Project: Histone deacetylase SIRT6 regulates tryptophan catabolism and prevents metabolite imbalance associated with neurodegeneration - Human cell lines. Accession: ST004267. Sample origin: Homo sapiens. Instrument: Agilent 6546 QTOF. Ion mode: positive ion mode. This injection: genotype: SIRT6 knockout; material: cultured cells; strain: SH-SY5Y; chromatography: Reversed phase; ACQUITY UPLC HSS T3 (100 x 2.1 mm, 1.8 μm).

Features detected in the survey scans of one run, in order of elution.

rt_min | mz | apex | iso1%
7.72 | 180.102 | 5.6e4 | -
7.72 | 202.084 | 4.2e4 | -
7.72 | 495.240 | 4.0e4 | -
7.72 | 425.275 | 3.8e4 | 23
7.72 | 320.217 | 3.6e4 | -
7.72 | 302.196 | 2.7e4 | 25
7.72 | 437.200 | 1.7e4 | -
7.72 | 392.147 | 1.7e4 | -
7.74 | 520.332 | 7.7e4 | -
7.74 | 267.131 | 6.0e4 | -
7.74 | 245.149 | 3.2e4 | -
7.74 | 503.305 | 2.9e4 | -
7.74 | 280.154 | 2.2e4 | -
7.74 | 143.039 | 1.9e4 | -
7.76 | 229.104 | 7.3e4 | -
7.76 | 189.082 | 2.1e4 | -
7.76 | 287.001 | 2.0e4 | -
7.76 | 575.302 | 1.9e4 | -
7.78 | 274.109 | 1.4e5 | -
7.78 | 481.211 | 1.2e5 | 28
7.78 | 279.170 | 1.1e5 | -
7.78 | 334.222 | 5.5e4 | -
7.78 | 160.042 | 2.8e4 | -
7.78 | 209.078 | 2.7e4 | -
7.78 | 322.176 | 2.2e4 | -
7.80 | 264.195 | 1.0e5 | -
7.80 | 295.128 | 3.7e4 | -
7.80 | 549.269 | 3.7e4 | -
7.80 | 609.308 | 3.5e4 | -
7.80 | 251.089 | 3.5e4 | -
7.80 | 245.591 | 3.1e4 | -
7.80 | 302.207 | 1.6e4 | -
7.82 | 258.115 | 1.0e5 | 16
7.82 | 73.532 | 8.2e4 | -
7.82 | 338.167 | 5.6e4 | -
7.82 | 316.186 | 3.4e4 | -
7.82 | 317.110 | 3.2e4 | -
7.82 | 450.736 | 2.0e4 | -
7.82 | 307.083 | 1.8e4 | -
7.82 | 491.286 | 1.8e4 | -
7.84 | 569.313 | 1.3e5 | 27
7.84 | 276.084 | 1.3e5 | -
7.84 | 360.212 | 7.3e4 | -
7.84 | 374.228 | 5.8e4 | 21
7.84 | 564.357 | 5.3e4 | -
7.84 | 500.317 | 3.0e4 | -
7.84 | 296.151 | 2.8e4 | -
7.84 | 539.266 | 2.7e4 | -
7.84 | 358.197 | 2.6e4 | -
7.84 | 380.179 | 2.1e4 | -
7.84 | 509.219 | 1.7e4 | -
7.86 | 475.324 | 7.5e4 | -
7.86 | 173.165 | 4.7e4 | -
7.86 | 332.217 | 2.4e4 | -
7.86 | 453.342 | 2.4e4 | -
7.88 | 518.281 | 3.8e4 | -
7.88 | 463.254 | 2.9e4 | 43
7.88 | 551.256 | 2.1e4 | -
7.88 | 359.228 | 1.9e4 | -
7.88 | 423.498 | 1.6e4 | -
7.90 | 323.123 | 5.5e4 | -
7.90 | 345.105 | 3.1e4 | -
7.90 | 134.045 | 2.9e4 | -
7.90 | 653.334 | 2.7e4 | -
7.90 | 101.059 | 2.6e4 | -
7.90 | 130.065 | 2.4e4 | -
7.90 | 253.141 | 2.2e4 | -
7.90 | 259.151 | 1.8e4 | -
7.92 | 174.112 | 7.7e4 | -
7.92 | 160.097 | 5.4e4 | -
7.92 | 197.078 | 4.6e4 | -
7.92 | 196.094 | 4.1e4 | -
7.92 | 409.610 | 3.7e4 | -
7.95 | 868.367 | 1.2e5 | 90
7.95 | 279.170 | 1.1e5 | 23
7.95 | 819.047 | 1.0e5 | -
7.95 | 819.147 | 9.7e4 | -
7.95 | 818.946 | 9.1e4 | -
7.95 | 744.679 | 9.0e4 | -
7.95 | 909.939 | 8.6e4 | -
7.95 | 819.247 | 8.4e4 | -
7.95 | 744.770 | 7.7e4 | -
7.95 | 744.589 | 7.6e4 | -
7.95 | 909.828 | 7.4e4 | 109
7.95 | 744.861 | 7.3e4 | -
7.95 | 879.358 | 6.6e4 | 98
7.95 | 613.339 | 6.3e4 | -
7.95 | 910.274 | 5.1e4 | -
7.95 | 909.716 | 5.1e4 | 160
7.95 | 744.953 | 5.0e4 | -
7.95 | 318.164 | 4.9e4 | -
7.95 | 744.497 | 4.7e4 | -
7.95 | 745.044 | 4.7e4 | -
7.95 | 819.448 | 4.0e4 | -
7.95 | 682.791 | 3.1e4 | -
7.95 | 682.706 | 2.7e4 | -
7.95 | 744.406 | 2.7e4 | -
7.95 | 608.384 | 2.7e4 | -
7.95 | 818.746 | 2.7e4 | -
7.95 | 819.547 | 2.6e4 | -
7.95 | 682.623 | 2.4e4 | 73
7.95 | 745.136 | 2.2e4 | -
7.95 | 457.265 | 2.1e4 | -
7.95 | 583.293 | 1.9e4 | -
7.95 | 337.175 | 1.8e4 | -
7.95 | 682.539 | 1.7e4 | 140
7.95 | 821.345 | 1.7e4 | -
7.97 | 210.110 | 9.8e4 | -
7.97 | 818.846 | 6.0e4 | 113
7.97 | 288.068 | 5.1e4 | -
7.97 | 188.128 | 4.5e4 | -
7.97 | 711.935 | 4.3e4 | -
7.97 | 281.096 | 3.5e4 | -
7.97 | 909.605 | 2.7e4 | -
7.97 | 287.100 | 2.6e4 | -
7.97 | 857.470 | 2.3e4 | -
7.97 | 170.117 | 2.3e4 | -
7.97 | 779.610 | 2.3e4 | -
7.97 | 779.427 | 2.3e4 | -
7.97 | 225.109 | 2.2e4 | -
7.97 | 857.369 | 2.1e4 | -
7.97 | 857.268 | 2.0e4 | 69
7.97 | 952.521 | 2.0e4 | -
7.97 | 128.107 | 1.9e4 | -
7.97 | 779.700 | 1.8e4 | -
7.97 | 74.032 | 1.7e4 | -
7.97 | 714.810 | 1.6e4 | -
7.97 | 779.792 | 1.6e4 | -
7.97 | 952.631 | 1.6e4 | -
7.99 | 360.212 | 8.2e4 | -
7.99 | 830.507 | 7.8e4 | -
7.99 | 766.777 | 7.7e4 | -
7.99 | 830.591 | 7.4e4 | -
7.99 | 766.699 | 7.1e4 | -
7.99 | 766.853 | 6.5e4 | -
7.99 | 766.622 | 5.9e4 | -
7.99 | 906.098 | 5.5e4 | -
7.99 | 766.931 | 5.4e4 | -
7.99 | 905.916 | 5.4e4 | -
7.99 | 906.006 | 5.2e4 | -
7.99 | 712.079 | 5.1e4 | -
7.99 | 712.150 | 4.9e4 | -
7.99 | 712.007 | 4.8e4 | -
7.99 | 996.406 | 4.7e4 | -
7.99 | 830.341 | 4.6e4 | 156
7.99 | 996.607 | 4.6e4 | -
7.99 | 996.506 | 4.5e4 | -
7.99 | 905.825 | 3.8e4 | -
7.99 | 767.007 | 3.7e4 | -
7.99 | 712.222 | 3.7e4 | -
7.99 | 906.189 | 3.4e4 | -
7.99 | 996.205 | 3.0e4 | 113
7.99 | 711.864 | 2.8e4 | 49
7.99 | 766.468 | 2.7e4 | -
7.99 | 664.608 | 2.7e4 | -
7.99 | 906.280 | 2.6e4 | -
7.99 | 767.085 | 2.4e4 | -
7.99 | 664.674 | 2.3e4 | -
7.99 | 779.518 | 2.3e4 | -
7.99 | 830.924 | 2.2e4 | -
7.99 | 664.742 | 2.0e4 | -
7.99 | 857.569 | 1.8e4 | -
7.99 | 767.161 | 1.7e4 | -
7.99 | 952.742 | 1.7e4 | -
8.01 | 145.133 | 8.8e4 | -
8.01 | 602.157 | 8.7e4 | -
8.01 | 830.423 | 6.3e4 | 92
8.01 | 805.156 | 5.3e4 | 45
8.01 | 766.545 | 4.3e4 | -
8.01 | 996.306 | 4.0e4 | 61
8.01 | 830.842 | 3.7e4 | -
8.01 | 830.255 | 2.7e4 | -
8.01 | 271.115 | 2.5e4 | -
8.01 | 712.294 | 2.4e4 | -
8.01 | 996.907 | 2.2e4 | -
8.01 | 906.370 | 1.9e4 | -
8.01 | 664.540 | 1.8e4 | 65
8.01 | 906.462 | 1.7e4 | -
8.03 | 241.109 | 1.1e5 | -
8.03 | 429.270 | 7.3e4 | -
8.03 | 481.211 | 4.8e4 | -
8.03 | 267.119 | 3.8e4 | -
8.03 | 340.178 | 3.7e4 | -
8.03 | 905.733 | 2.7e4 | -
8.05 | 508.752 | 3.2e4 | -
8.05 | 952.404 | 2.0e4 | -
8.05 | 845.368 | 1.9e4 | -
8.07 | 990.937 | 1.1e5 | 20
8.07 | 76.039 | 1.1e5 | -
8.07 | 409.136 | 7.9e4 | -
8.07 | 238.045 | 6.9e4 | -
8.07 | 471.281 | 2.9e4 | -
8.07 | 993.000 | 2.6e4 | 74
8.07 | 880.945 | 2.5e4 | -
8.07 | 845.154 | 2.4e4 | -
8.07 | 933.530 | 2.3e4 | 88
8.07 | 910.088 | 2.3e4 | -
8.07 | 993.063 | 2.1e4 | 80
8.07 | 993.123 | 2.0e4 | -
8.07 | 910.240 | 2.0e4 | -
8.07 | 881.613 | 1.9e4 | -
8.07 | 835.003 | 1.9e4 | -
8.07 | 399.259 | 1.8e4 | -
8.07 | 845.082 | 1.7e4 | -
8.07 | 789.011 | 1.7e4 | -
8.07 | 880.890 | 1.6e4 | -
8.09 | 933.237 | 1.4e5 | 20
8.09 | 991.626 | 1.2e5 | 49
8.09 | 933.296 | 1.1e5 | 29
8.09 | 932.765 | 1.1e5 | -
8.09 | 299.100 | 1.0e5 | -
8.09 | 881.223 | 9.6e4 | -
8.09 | 881.279 | 9.0e4 | -
8.09 | 881.168 | 8.5e4 | -
8.09 | 933.355 | 8.4e4 | 35
8.09 | 881.112 | 8.1e4 | -
8.09 | 992.561 | 6.8e4 | -
8.09 | 932.706 | 6.6e4 | -
8.09 | 881.057 | 5.9e4 | 134
8.09 | 991.751 | 5.7e4 | 92
8.09 | 992.498 | 5.6e4 | 18
8.09 | 881.447 | 5.4e4 | 20
8.09 | 239.089 | 5.4e4 | -
8.09 | 990.873 | 5.3e4 | 41
8.09 | 992.812 | 5.2e4 | -
8.09 | 488.114 | 4.6e4 | -
8.09 | 881.501 | 4.2e4 | -
8.09 | 932.646 | 3.8e4 | -
8.09 | 881.001 | 3.8e4 | 240
8.09 | 845.298 | 2.0e4 | -
8.09 | 834.843 | 1.9e4 | -
8.09 | 834.948 | 1.9e4 | -
8.09 | 934.588 | 1.8e4 | -
8.09 | 788.945 | 1.8e4 | -
8.09 | 788.878 | 1.8e4 | -
8.09 | 834.897 | 1.7e4 | -
8.11 | 196.094 | 1.0e5 | -
8.11 | 991.689 | 8.5e4 | 78
8.11 | 933.414 | 4.9e4 | 63
8.11 | 573.323 | 4.9e4 | -
8.11 | 991.813 | 4.2e4 | -
8.11 | 933.472 | 3.6e4 | 66
8.11 | 881.557 | 2.8e4 | -
8.11 | 845.226 | 2.1e4 | -
8.13 | 805.687 | 5.0e4 | -
8.13 | 952.037 | 3.6e4 | 44
8.13 | 997.613 | 2.2e4 | 60
8.13 | 951.900 | 1.8e4 | -
8.13 | 873.742 | 1.7e4 | -
8.15 | 209.078 | 8.6e4 | -
8.15 | 805.803 | 7.0e4 | 18
8.15 | 837.995 | 6.4e4 | 26
8.15 | 910.776 | 5.2e4 | -
8.15 | 776.070 | 5.2e4 | -
8.15 | 872.994 | 4.7e4 | -
8.15 | 285.005 | 4.5e4 | -
8.15 | 776.107 | 4.5e4 | -
8.15 | 952.083 | 3.9e4 | -
8.15 | 183.099 | 3.5e4 | -
8.15 | 776.144 | 3.4e4 | -
8.15 | 997.372 | 3.0e4 | -
8.15 | 722.548 | 2.3e4 | -
8.15 | 722.514 | 2.1e4 | -
8.15 | 952.355 | 2.1e4 | -
8.15 | 838.793 | 2.0e4 | 53
8.15 | 910.556 | 2.0e4 | -
8.15 | 722.445 | 1.8e4 | -
8.15 | 187.096 | 1.7e4 | -
8.15 | 722.479 | 1.7e4 | -
8.18 | 186.112 | 1.1e5 | -
8.18 | 805.765 | 6.2e4 | -
8.18 | 775.995 | 5.1e4 | -
8.18 | 910.819 | 5.1e4 | 34
8.18 | 805.726 | 5.1e4 | -
8.18 | 158.117 | 4.7e4 | -
8.18 | 837.874 | 4.4e4 | 51
8.18 | 952.174 | 4.1e4 | 33
8.18 | 775.884 | 3.6e4 | -
8.18 | 748.390 | 3.5e4 | -
8.18 | 805.650 | 3.4e4 | 67
8.18 | 748.246 | 3.3e4 | -
8.18 | 910.602 | 3.0e4 | 40
8.18 | 748.211 | 2.6e4 | -
8.18 | 748.175 | 2.5e4 | -
8.18 | 748.460 | 2.5e4 | -
8.18 | 775.847 | 2.5e4 | 111
8.18 | 722.687 | 1.6e4 | -
8.20 | 429.233 | 1.1e5 | -
8.20 | 451.215 | 6.7e4 | -
8.20 | 872.869 | 6.3e4 | 27
8.20 | 838.075 | 5.8e4 | 21
8.20 | 872.743 | 4.3e4 | 79
8.20 | 910.645 | 4.0e4 | 41
8.20 | 748.282 | 3.9e4 | -
8.20 | 910.906 | 3.9e4 | -
8.20 | 837.835 | 3.8e4 | 60
8.20 | 748.318 | 3.7e4 | -
8.20 | 910.950 | 3.3e4 | 29
8.20 | 805.996 | 3.0e4 | -
8.20 | 838.235 | 2.9e4 | -
8.20 | 952.310 | 2.9e4 | 39
8.20 | 806.034 | 2.8e4 | -
8.20 | 838.275 | 2.2e4 | -
8.20 | 997.657 | 1.9e4 | -
8.20 | 722.652 | 1.8e4 | -
8.20 | 873.202 | 1.7e4 | 102
8.20 | 154.084 | 1.6e4 | -
8.22 | 805.841 | 6.8e4 | 16
8.22 | 872.827 | 5.9e4 | 30
8.22 | 872.910 | 5.5e4 | 33
8.22 | 776.033 | 5.1e4 | -
8.22 | 837.914 | 5.1e4 | 42
8.22 | 805.919 | 5.0e4 | -
8.22 | 835.406 | 3.9e4 | 141
8.22 | 872.702 | 3.4e4 | 125
8.22 | 997.468 | 3.3e4 | -
8.22 | 748.424 | 2.8e4 | -
8.22 | 263.085 | 2.8e4 | -
8.22 | 911.037 | 2.7e4 | -
8.22 | 997.323 | 2.6e4 | -
8.22 | 310.087 | 2.5e4 | -
8.22 | 776.218 | 2.3e4 | -
8.22 | 850.394 | 2.2e4 | 79
8.22 | 951.946 | 2.1e4 | -
8.22 | 805.610 | 2.1e4 | 70
8.22 | 806.686 | 2.1e4 | -
8.22 | 997.274 | 2.0e4 | -
8.24 | 837.954 | 6.4e4 | 30
8.24 | 838.035 | 5.9e4 | 29
8.24 | 775.959 | 5.5e4 | 22
8.24 | 872.952 | 5.4e4 | 24
8.24 | 872.785 | 5.4e4 | 36
8.24 | 838.114 | 5.1e4 | 20
8.24 | 910.732 | 5.1e4 | 34
8.24 | 910.863 | 4.8e4 | 35
8.24 | 952.129 | 4.7e4 | 35
8.24 | 838.155 | 4.5e4 | -
8.24 | 748.353 | 4.5e4 | -
8.24 | 952.265 | 3.3e4 | -
8.24 | 242.078 | 3.3e4 | -
8.24 | 806.726 | 3.2e4 | -
8.24 | 951.991 | 3.1e4 | -
8.24 | 910.994 | 2.7e4 | -
8.24 | 997.562 | 2.6e4 | -
8.24 | 842.733 | 2.5e4 | 140
8.24 | 459.280 | 2.4e4 | -
8.24 | 748.496 | 2.4e4 | -
8.24 | 776.256 | 2.1e4 | -
8.24 | 911.775 | 2.0e4 | -
8.24 | 911.080 | 1.7e4 | -
8.24 | 748.533 | 1.6e4 | -
8.24 | 911.122 | 1.6e4 | -
8.26 | 805.880 | 5.2e4 | -
8.26 | 805.957 | 5.1e4 | -
8.26 | 910.689 | 4.6e4 | 41
8.26 | 123.044 | 4.1e4 | -
8.26 | 248.086 | 4.1e4 | -
8.26 | 952.220 | 3.5e4 | 37
8.26 | 997.421 | 3.0e4 | 50
8.26 | 872.660 | 2.5e4 | 82
8.26 | 837.794 | 2.0e4 | -
8.26 | 722.617 | 1.8e4 | -
8.26 | 775.810 | 1.8e4 | -
8.26 | 873.743 | 1.8e4 | -
8.28 | 775.922 | 4.5e4 | -
8.28 | 838.195 | 3.5e4 | -
8.28 | 722.584 | 2.1e4 | -
8.28 | 334.294 | 1.6e4 | -
8.30 | 481.174 | 7.4e4 | -
8.30 | 172.133 | 1.8e4 | -
8.30 | 806.763 | 1.7e4 | -
8.32 | 316.129 | 4.6e4 | -
8.32 | 175.096 | 2.1e4 | -
8.32 | 837.795 | 1.9e4 | -
8.34 | 275.074 | 8.4e4 | -
8.34 | 253.092 | 5.8e4 | -
8.34 | 374.170 | 5.1e4 | 27
8.34 | 686.152 | 4.7e4 | -
8.34 | 157.086 | 4.2e4 | -
8.34 | 307.115 | 2.6e4 | -
8.34 | 396.153 | 2.3e4 | -
8.34 | 708.133 | 2.1e4 | -
8.36 | 368.127 | 4.7e4 | -
8.36 | 394.197 | 2.8e4 | -
8.36 | 338.051 | 1.6e4 | -
8.38 | 132.110 | 2.5e4 | -
8.40 | 165.088 | 5.3e4 | -
8.40 | 194.081 | 4.7e4 | -
8.40 | 150.128 | 4.1e4 | -
8.40 | 185.115 | 3.1e4 | -
8.40 | 143.106 | 2.8e4 | -
8.43 | 204.105 | 1.2e5 | -
8.43 | 116.107 | 1.0e5 | -
8.43 | 649.318 | 4.5e4 | -
8.43 | 517.170 | 3.6e4 | -
8.43 | 944.996 | 2.3e4 | 110
8.43 | 325.162 | 2.0e4 | -
8.43 | 182.190 | 1.8e4 | -
8.43 | 955.987 | 1.7e4 | 105
8.45 | 273.167 | 1.2e5 | 15
